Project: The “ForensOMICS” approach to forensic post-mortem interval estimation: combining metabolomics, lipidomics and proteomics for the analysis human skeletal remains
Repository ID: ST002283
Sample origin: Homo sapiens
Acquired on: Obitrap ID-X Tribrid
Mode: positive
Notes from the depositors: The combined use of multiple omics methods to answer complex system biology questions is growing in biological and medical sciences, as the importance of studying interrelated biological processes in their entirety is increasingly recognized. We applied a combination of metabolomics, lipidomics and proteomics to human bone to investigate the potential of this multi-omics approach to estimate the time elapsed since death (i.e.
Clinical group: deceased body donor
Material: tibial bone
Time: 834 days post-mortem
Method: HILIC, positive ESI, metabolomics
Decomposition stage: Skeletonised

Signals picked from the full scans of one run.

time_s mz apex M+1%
45 625.727 8.2e4 -
45 598.083 8.2e4 -
45 886.048 6.8e4 -
45 844.584 6.7e4 -
45 945.650 6.5e4 -
49 778.044 3.0e5 8
49 552.685 2.5e5 -
49 563.401 2.4e5 -
49 836.586 1.7e5 -
49 731.456 1.7e5 -
49 687.932 1.6e5 -
49 607.428 1.6e5 -
49 920.684 1.3e5 58
49 778.545 1.1e5 -
49 721.505 1.1e5 -
49 822.069 1.1e5 -
49 753.971 9.2e4 -
49 577.867 9.0e4 -
49 467.300 8.8e4 -
49 651.454 8.6e4 -
49 582.369 8.5e4 -
49 815.075 8.4e4 -
49 508.993 8.4e4 -
49 804.487 8.3e4 -
49 735.021 8.3e4 -
49 611.051 8.2e4 -
49 609.385 7.9e4 -
49 217.105 7.1e4 -
49 924.137 7.0e4 -
49 864.035 6.5e4 -
49 697.438 6.3e4 -
56 666.467 7.6e4 -
56 866.095 6.4e4 -
57 173.461 1.7e5 -
60 836.085 2.7e5 -
60 799.555 2.1e5 -
60 708.510 1.8e5 60
60 753.470 1.7e5 -
60 621.768 1.6e5 -
60 821.568 1.6e5 -
60 581.701 1.5e5 -
60 880.111 1.4e5 -
60 538.009 1.4e5 -
60 328.232 1.4e5 -
60 469.360 1.4e5 -
60 483.877 1.3e5 -
60 506.392 1.2e5 -
60 797.496 1.2e5 -
60 372.259 1.1e5 -
60 775.984 1.1e5 -
60 660.984 1.1e5 -
60 594.945 1.0e5 -
60 666.129 1.0e5 -
60 993.746 9.8e4 -
60 568.399 9.6e4 -
60 423.275 9.2e4 -
60 596.711 9.1e4 -
60 519.041 9.1e4 84
60 858.600 8.9e4 -
60 597.750 8.7e4 -
60 688.433 8.6e4 -
60 666.420 8.5e4 -
60 460.311 8.5e4 -
60 820.010 8.5e4 -
60 636.444 8.4e4 -
60 284.206 8.0e4 -
60 626.396 7.6e4 -
60 760.461 7.5e4 -
60 614.482 7.4e4 -
60 880.613 7.2e4 -
60 739.534 7.1e4 -
60 697.439 7.1e4 -
60 892.541 7.0e4 -
60 651.119 7.0e4 -
60 567.695 6.8e4 -
60 139.123 6.7e4 -
62 173.460 2.7e5 -
62 879.609 1.3e5 -
62 616.958 1.2e5 -
62 651.482 8.1e4 -
62 673.495 7.9e4 -
62 695.508 6.5e4 -
65 761.546 6.6e4 -
65 416.285 6.5e4 -
72 598.084 9.1e4 -
72 607.762 8.9e4 -
72 582.370 6.6e4 -
72 710.445 6.5e4 -
77 173.462 1.7e5 -
77 539.383 1.2e5 -
79 682.997 1.5e5 -
79 556.440 8.0e4 -
85 734.519 1.5e5 -
85 612.424 7.3e4 -
85 710.446 6.8e4 -
85 624.955 6.4e4 -
88 643.404 2.3e5 41
88 621.391 2.2e5 37
88 690.493 2.1e5 -
88 857.596 1.7e5 73
